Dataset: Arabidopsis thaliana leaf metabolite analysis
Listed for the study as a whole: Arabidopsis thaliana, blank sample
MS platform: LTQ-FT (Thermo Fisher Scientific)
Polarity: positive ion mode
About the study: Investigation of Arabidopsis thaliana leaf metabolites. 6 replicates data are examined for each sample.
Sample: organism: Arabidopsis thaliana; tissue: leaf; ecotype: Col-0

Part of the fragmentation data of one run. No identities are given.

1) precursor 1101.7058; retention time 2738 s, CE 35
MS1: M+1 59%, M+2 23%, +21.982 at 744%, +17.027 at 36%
{"x": [339.2266,372.2485,485.2980,486.2855,504.3131,514.3521,536.1635,598.1701,607.3030,632.2510,637.2850,647.3423,648.4783,665.2997,666.3706,834.2667,875.5071,891.4028,892.3038,893.4335,970.4918,1042.8690,1043.4867,1044.6018,1073.7043,1081.4813,1083.6217,1084.6522], "height": [4,3,12,9,5,2,5,2,8,5,2,21,6,100,24,7,2,5,12,3,4,6,32,8,3,3,21,11]}

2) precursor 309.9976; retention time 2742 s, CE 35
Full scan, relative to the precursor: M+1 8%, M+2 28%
{"x": [175.0476,180.1164,202.0074,203.0677,208.1231,209.1299,216.0168,223.0205,238.0598,244.0461,245.0244,265.9556,267.0662,280.0063,281.0438], "height": [11,4,29,3,8,11,3,2,3,91,23,59,5,100,10]}

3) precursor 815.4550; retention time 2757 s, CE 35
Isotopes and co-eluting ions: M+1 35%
{"x": [439.2257,453.2427,505.2524,506.3202,523.2681,551.2266,552.3628,653.3423,703.4275,717.3544,718.4147], "height": [3,4,100,25,3,40,11,2,4,7,3]}

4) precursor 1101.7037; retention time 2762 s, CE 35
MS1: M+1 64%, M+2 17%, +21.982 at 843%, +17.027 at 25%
{"x": [339.1407,357.2640,391.2583,485.2484,486.2509,504.2928,514.1736,536.2548,598.1772,607.1742,608.3286,632.2977,647.3311,648.3163,665.2700,666.2592,745.3337,746.3666,834.4467,859.3523,891.3689,892.3856,893.2864,988.2466,1043.4086,1044.6699,1083.6188,1084.6096], "height": [4,3,3,12,10,3,3,3,4,10,3,3,23,3,100,27,3,2,4,4,5,12,3,3,32,6,23,11]}

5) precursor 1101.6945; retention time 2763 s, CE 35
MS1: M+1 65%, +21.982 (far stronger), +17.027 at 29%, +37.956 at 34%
{"x": [339.1075,372.2889,391.3453,485.3272,486.3633,504.3879,514.3016,536.1533,598.4463,607.2865,608.3117,631.9221,647.2859,648.2643,665.2330,666.3044,745.2921,834.2902,859.3190,873.9675,891.5637,892.3561,893.3837,971.4218,1043.4342,1044.5133,1083.4689,1084.5417], "height": [4,3,4,17,6,5,3,3,3,7,3,3,25,9,100,24,4,4,3,3,5,15,3,3,40,6,31,10]}

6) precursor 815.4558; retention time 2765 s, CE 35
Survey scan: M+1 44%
{"x": [505.2642,506.3771,523.2269,524.1818,533.2433,534.2355,551.3085,552.3771], "height": [33,6,100,22,63,14,10,3]}

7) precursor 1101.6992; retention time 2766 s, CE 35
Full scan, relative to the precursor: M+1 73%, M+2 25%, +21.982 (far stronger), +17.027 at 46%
{"x": [339.2808,372.3019,391.2785,485.2424,486.2474,504.4163,514.2084,536.2234,598.5363,607.2571,632.3151,647.2213,648.3800,665.2562,666.3677,745.4390,834.2781,859.4349,891.3660,892.2861,970.5243,988.4155,1043.4131,1044.4456,1083.6234,1084.6775], "height": [6,2,3,12,9,3,3,2,2,10,5,19,6,100,19,3,6,3,4,14,2,3,31,6,22,11]}

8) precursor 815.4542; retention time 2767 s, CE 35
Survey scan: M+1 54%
{"x": [505.2055,506.1966,523.2740,524.3676,533.2899,534.3893,551.3035,653.4166], "height": [19,4,100,21,65,13,8,3]}

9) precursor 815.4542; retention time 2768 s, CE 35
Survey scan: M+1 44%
{"x": [505.2091,506.2568,523.2268,524.2385,533.2764,534.3824,551.3341,653.5156,717.4205], "height": [18,4,100,24,57,14,7,4,2]}

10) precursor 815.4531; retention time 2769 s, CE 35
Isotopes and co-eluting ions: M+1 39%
{"x": [361.2612,505.2205,506.3342,523.2267,524.2942,533.2663,534.3243,551.2916,653.3801,717.4053], "height": [2,21,5,100,25,54,15,8,4,3]}

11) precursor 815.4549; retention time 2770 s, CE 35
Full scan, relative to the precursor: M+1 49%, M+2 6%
{"x": [505.2584,506.2964,523.2675,524.3866,533.2775,534.3551,551.3438,653.3927,717.3412], "height": [24,6,100,21,60,11,13,3,2]}

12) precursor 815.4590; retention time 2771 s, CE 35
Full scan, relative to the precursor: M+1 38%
{"x": [361.2921,453.2369,505.2218,506.2262,523.2728,524.2928,533.2545,534.3342,551.3559,552.3998,635.2826,653.4380,717.4137], "height": [2,2,41,7,100,22,55,14,11,4,2,5,4]}

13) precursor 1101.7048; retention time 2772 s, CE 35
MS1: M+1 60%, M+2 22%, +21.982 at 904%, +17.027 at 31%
{"x": [339.1524,391.2442,485.2166,486.2346,504.1097,536.2221,598.3621,607.2545,608.3264,632.2342,647.2473,648.2599,665.2711,666.3508,745.3574,834.4781,859.3517,874.5381,891.1993,891.8246,892.4309,893.3158,970.4299,1043.4080,1044.4749,1082.9801,1083.5952,1084.6334], "height": [3,4,15,9,3,3,3,7,4,4,24,6,100,25,4,4,3,3,3,4,12,2,2,38,8,6,24,12]}

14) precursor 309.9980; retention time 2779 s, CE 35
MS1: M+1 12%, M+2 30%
{"x": [175.1140,180.1342,201.9723,203.0642,208.0855,209.1039,216.0993,223.0261,238.0003,244.0624,245.0561,265.8885,266.9981,279.9547,281.0565], "height": [10,4,30,3,7,10,3,2,3,89,25,65,4,100,10]}

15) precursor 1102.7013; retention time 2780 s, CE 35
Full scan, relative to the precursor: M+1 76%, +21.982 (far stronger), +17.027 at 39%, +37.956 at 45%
{"x": [339.2026,485.3004,486.1550,504.1868,598.3704,607.3726,608.3021,632.3654,647.3297,648.4264,665.2914,666.2730,667.3632,745.3832,834.2992,835.5428,859.3611,874.4584,891.6763,892.4796,893.4110,970.4822,1043.3840,1044.4352,1045.5067,1083.7012,1084.6588,1085.6365], "height": [6,12,11,3,3,7,3,5,27,5,100,40,5,4,7,4,4,3,6,10,5,3,33,24,3,26,14,4]}

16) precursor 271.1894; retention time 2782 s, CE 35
{"x": [138.1312,139.9727,144.1291,159.1792,166.2083,168.2115,169.0311,178.2049,179.1391,204.1583,206.1766,213.1721,226.8947,227.9669,229.1833,230.0062,230.8811,234.7929,242.0180,243.1275,244.1611,248.1252,250.1752,252.2309,253.2319], "height": [3,7,3,6,7,12,3,10,4,30,46,2,15,9,34,20,11,6,100,13,17,8,9,14,18]}

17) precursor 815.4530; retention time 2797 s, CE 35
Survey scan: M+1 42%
{"x": [411.1651,425.2058,505.2595,506.3414,523.2731,524.2206,533.2236,534.3241,549.4592,551.2432,552.3264,653.3978,654.4636,703.3846,717.3257,718.4423,745.5348,746.4995], "height": [4,9,96,19,100,23,65,16,4,40,11,6,3,3,8,3,3,3]}

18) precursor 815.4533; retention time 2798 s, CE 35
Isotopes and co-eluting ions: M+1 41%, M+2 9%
{"x": [411.2587,425.2262,505.2484,506.3395,523.2167,524.3447,533.2917,534.3225,549.3214,551.2752,552.2803,653.4714,717.3326,745.4875], "height": [3,6,100,21,61,13,34,9,2,39,11,4,5,3]}

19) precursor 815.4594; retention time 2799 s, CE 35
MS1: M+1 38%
{"x": [411.0425,425.1237,505.1934,506.1840,523.2249,524.2831,533.1951,534.3185,549.2294,551.2764,552.3889,653.4087,745.2855], "height": [2,4,100,24,36,7,23,6,3,40,11,4,3]}

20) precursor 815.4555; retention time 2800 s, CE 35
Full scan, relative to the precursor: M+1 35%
{"x": [333.3123,505.2766,506.3494,523.2351,524.2042,533.2671,534.2744,550.5834,551.2612,552.4089,653.5370,717.2905,745.4318], "height": [3,100,22,25,4,16,3,2,43,10,3,3,3]}

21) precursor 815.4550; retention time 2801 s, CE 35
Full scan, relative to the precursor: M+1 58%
{"x": [333.1582,425.2299,505.2870,506.3852,523.2414,524.3251,533.3394,534.3689,551.2261,552.3589,653.4525,745.4048], "height": [2,2,100,19,16,4,9,2,43,10,2,4]}

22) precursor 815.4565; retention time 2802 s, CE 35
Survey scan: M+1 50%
{"x": [333.2628,505.2624,506.2763,523.1863,524.2827,533.2935,551.2380,552.3571,653.3950,745.4010], "height": [3,100,22,9,2,6,46,10,3,4]}

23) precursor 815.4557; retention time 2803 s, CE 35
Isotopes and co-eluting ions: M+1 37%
{"x": [505.2232,506.1919,523.2488,533.2407,551.2620,552.3823,653.4729,689.3248,745.5009], "height": [100,23,9,5,46,14,3,2,3]}

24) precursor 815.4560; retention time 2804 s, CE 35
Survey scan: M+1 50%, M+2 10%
{"x": [505.2636,506.2776,523.3209,524.3742,533.2902,549.4118,551.2493,552.2742,653.3453,689.5641,745.4056], "height": [100,20,9,2,7,2,44,10,2,2,3]}

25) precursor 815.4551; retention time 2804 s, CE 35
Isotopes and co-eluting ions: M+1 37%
{"x": [333.2792,505.2563,506.3238,523.2080,524.2184,533.2419,534.2866,551.2219,552.3368,653.3922,689.3994,745.4424], "height": [2,100,24,12,2,5,2,42,13,4,2,4]}

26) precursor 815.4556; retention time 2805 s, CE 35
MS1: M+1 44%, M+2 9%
{"x": [505.1880,506.2240,523.2708,533.2443,551.2960,552.2778,653.4620,745.3513], "height": [100,19,10,7,43,11,3,4]}

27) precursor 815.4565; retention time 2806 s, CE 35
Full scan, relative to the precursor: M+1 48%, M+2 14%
{"x": [333.3732,425.2588,505.2379,506.3045,523.3102,524.3618,533.2504,534.3248,551.2302,552.2710,653.3772,717.4073,745.3335], "height": [2,3,100,20,16,5,11,3,43,10,3,3,5]}

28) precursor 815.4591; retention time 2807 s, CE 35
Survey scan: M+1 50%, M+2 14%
{"x": [425.2846,505.2287,506.2132,523.2578,524.2903,533.2609,534.3208,549.3495,550.6998,551.3304,552.4185,653.3618,717.3500,745.3500], "height": [3,100,21,26,3,12,4,3,4,43,10,2,3,3]}

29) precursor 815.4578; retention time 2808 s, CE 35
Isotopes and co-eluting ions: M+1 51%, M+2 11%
{"x": [333.2698,425.2378,505.2672,506.3440,523.1842,524.3057,533.2998,534.3693,551.2357,552.4474,653.4667,689.3438,717.2979,745.3596,757.3434], "height": [2,4,100,19,27,6,17,3,46,8,4,2,4,3,2]}

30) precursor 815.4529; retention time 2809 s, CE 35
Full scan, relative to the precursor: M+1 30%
{"x": [411.2239,425.1933,505.1919,506.3629,523.2777,524.3856,533.2589,534.2345,549.3837,551.2551,552.3513,653.4462,717.3165,718.3628,745.4266,757.5013,758.5273], "height": [2,6,100,27,39,11,27,6,3,53,11,5,7,3,5,5,2]}
